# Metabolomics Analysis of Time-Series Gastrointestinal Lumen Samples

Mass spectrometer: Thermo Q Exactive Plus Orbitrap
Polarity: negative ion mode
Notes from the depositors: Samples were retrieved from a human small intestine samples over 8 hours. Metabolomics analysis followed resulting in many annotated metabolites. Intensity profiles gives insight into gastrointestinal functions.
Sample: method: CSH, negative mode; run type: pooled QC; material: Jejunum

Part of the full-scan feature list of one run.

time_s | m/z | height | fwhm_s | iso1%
148 | 396.9293 | 1.7e5 | 6 | -
148 | 370.8676 | 1.4e5 | 5 | -
148 | 335.0763 | 1.3e5 | 2 | -
148 | 445.2199 | 1.1e5 | 5 | -
149 | 232.9781 | 4.0e5 | 8 | -
149 | 205.1584 | 2.3e5 | 8 | -
149 | 171.1012 | 2.0e5 | 8 | -
149 | 202.9861 | 1.5e5 | 3 | -
149 | 393.2829 | 1.2e5 | 5 | -
149 | 126.9996 | 2.5e5 | 6 | -
149 | 174.9523 | 9.3e5 | 10 | -
149 | 156.9420 | 2.8e5 | 9 | -
149 | 213.1351 | 1.2e5 | 4 | -
150 | 234.9745 | 3.3e5 | 9 | -
150 | 142.0186 | 2.7e5 | 9 | -
150 | 139.0054 | 1.8e5 | 3 | -
150 | 116.9269 | 1.3e5 | 6 | -
150 | 220.0189 | 1.3e5 | 2 | -
150 | 148.1116 | 1.1e5 | 5 | -
150 | 137.0259 | 5.5e5 | 4 | -
150 | 244.0635 | 2.2e5 | 9 | -
150 | 358.1498 | 2.0e5 | 10 | -
150 | 178.9436 | 1.3e5 | 1 | -
151 | 463.3266 | 2.2e5 | 9 | -
151 | 445.2530 | 9.7e5 | 3 | -
151 | 439.2361 | 7.1e5 | 2 | -
151 | 343.2644 | 4.7e5 | 2 | -
151 | 403.2424 | 3.3e5 | 1 | -
151 | 156.9958 | 2.7e5 | 3 | -
152 | 345.2604 | 8.4e5 | 3 | -
152 | 288.2908 | 7.3e5 | 2 | -
152 | 293.1750 | 5.0e5 | 2 | -
152 | 135.0343 | 2.4e5 | 8 | -
156 | 345.2604 | 7.1e5 | 2 | -
157 | 445.2529 | 8.5e5 | 3 | -
157 | 339.2055 | 7.4e5 | 3 | -
158 | 135.0343 | 2.8e5 | 5 | -
158 | 286.9108 | 2.5e5 | 3 | -
158 | 210.9303 | 4.3e5 | 4 | -
159 | 256.2352 | 3.9e5 | 13 | -
159 | 310.9009 | 1.9e5 | 3 | -
159 | 156.9958 | 1.8e5 | 7 | -
159 | 288.9075 | 1.4e5 | 3 | -
159 | 655.4196 | 1.1e6 | 3 | 43
159 | 691.3961 | 8.5e5 | 3 | 48
159 | 279.2319 | 5.6e5 | 19 | -
159 | 234.9196 | 2.3e5 | 4 | -
159 | 142.9773 | 2.1e5 | 4 | -
159 | 469.2642 | 1.8e5 | 3 | -
159 | 133.0126 | 1.4e5 | 3 | -
160 | 375.2736 | 8.4e5 | 3 | 21
160 | 208.9334 | 7.6e5 | 5 | -
160 | 611.5237 | 6.3e5 | 4 | -
160 | 369.2390 | 6.3e5 | 5 | -
160 | 155.9453 | 2.8e5 | 4 | -
160 | 156.9418 | 2.6e5 | 5 | -
160 | 262.0198 | 1.3e5 | 3 | -
160 | 202.9444 | 1.2e5 | 3 | -
160 | 355.2840 | 1.2e5 | 3 | -
160 | 176.9477 | 4.9e5 | 7 | -
160 | 232.9780 | 4.0e5 | 4 | -
160 | 292.8905 | 2.2e5 | 6 | -
160 | 212.0582 | 4.3e5 | 5 | -
160 | 173.9560 | 3.7e5 | 4 | -
160 | 212.0550 | 2.8e5 | 5 | -
160 | 233.9230 | 1.9e5 | 4 | -
160 | 171.1375 | 1.4e5 | 4 | -
161 | 116.9269 | 1.5e5 | 10 | -
161 | 292.9449 | 1.4e5 | 2 | -
161 | 213.1327 | 1.4e5 | 3 | -
161 | 358.9446 | 1.4e5 | 5 | -
161 | 421.2928 | 3.1e5 | 3 | -
161 | 212.0939 | 2.4e5 | 4 | -
162 | 720.5657 | 2.1e5 | 2 | -
162 | 367.2307 | 1.6e5 | 4 | -
162 | 293.1748 | 5.8e5 | 6 | 17
162 | 358.1496 | 3.8e5 | 5 | -
162 | 304.2128 | 2.0e5 | 5 | -
162 | 157.0853 | 1.4e5 | 4 | -
162 | 235.9724 | 1.2e5 | 9 | -
162 | 336.9085 | 1.2e5 | 6 | -
163 | 625.5395 | 1.0e6 | 4 | 45
163 | 378.2746 | 1.4e5 | 5 | -
163 | 201.0241 | 1.3e5 | 6 | -
163 | 719.5626 | 5.0e5 | 3 | -
163 | 304.2088 | 4.3e5 | 3 | -
163 | 659.5235 | 3.7e5 | 2 | -
163 | 506.3753 | 2.8e5 | 2 | -
163 | 392.2491 | 1.7e5 | 4 | -
163 | 246.9801 | 1.6e5 | 8 | -
164 | 212.1334 | 1.0e6 | 4 | -
164 | 433.3337 | 2.5e5 | 5 | -
164 | 351.2503 | 2.5e5 | 4 | -
164 | 739.5687 | 1.3e5 | 3 | -
164 | 269.2561 | 1.1e5 | 6 | -
164 | 403.2822 | 1.6e5 | 5 | -
164 | 299.0049 | 3.2e5 | 7 | -
165 | 265.1469 | 1.5e5 | 1 | -
166 | 639.2678 | 7.3e5 | 3 | 46
166 | 116.3255 | 3.7e5 | 3 | -
